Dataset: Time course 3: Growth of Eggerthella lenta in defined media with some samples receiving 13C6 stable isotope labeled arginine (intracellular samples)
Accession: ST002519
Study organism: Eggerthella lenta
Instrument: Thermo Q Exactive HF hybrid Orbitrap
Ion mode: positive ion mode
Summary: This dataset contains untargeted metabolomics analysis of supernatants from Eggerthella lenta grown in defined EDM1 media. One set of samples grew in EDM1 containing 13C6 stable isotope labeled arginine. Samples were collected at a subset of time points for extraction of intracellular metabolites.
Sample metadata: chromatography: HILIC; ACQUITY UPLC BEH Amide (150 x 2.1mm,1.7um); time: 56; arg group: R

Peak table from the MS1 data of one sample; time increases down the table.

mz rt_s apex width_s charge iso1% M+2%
218.212 175 1.4e5 10 - - -
180.138 175 6.5e4 9 - - -
196.189 175 5.2e4 3 - - -
143.118 175 4.7e4 33 - - -
176.960 175 4.5e4 6 - - -
96.961 176 1.2e5 8 - - -
148.112 176 9.4e4 29 - - -
404.817 176 5.2e4 24 - - -
133.927 176 5.0e4 90 - - -
313.929 176 4.7e4 6 - - -
214.032 176 3.2e5 21 - - -
246.243 176 8.2e4 5 - - -
184.989 176 7.6e4 5 - - -
196.119 176 7.2e4 12 - - -
214.978 176 6.0e4 9 - - -
212.165 176 4.6e4 5 - - -
110.522 176 4.1e4 5 - - -
141.967 177 1.3e5 18 - - -
196.150 177 6.1e4 7 - - -
256.100 177 4.7e4 4 - - -
140.967 177 4.3e4 3 - - -
218.091 177 4.2e4 11 - - -
214.030 178 2.3e5 5 - - -
183.985 178 1.0e5 10 - - -
277.860 178 4.4e4 8 - - -
214.060 179 9.0e4 13 - - -
214.067 180 2.0e5 13 - - -
214.116 180 1.3e5 12 - - -
214.056 181 1.0e5 6 - - -
144.988 181 8.9e4 8 - - -
126.128 182 1.0e5 14 - - -
196.156 182 9.4e4 15 - - -
146.118 183 1.3e5 5 - - -
153.102 183 4.6e4 21 - - -
198.177 183 2.6e5 13 - - -
115.964 183 8.5e4 7 - - -
74.100 183 6.2e4 2 - - -
74.094 183 5.8e4 6 - - -
318.264 183 5.2e4 33 - - -
177.980 183 4.9e4 23 - - -
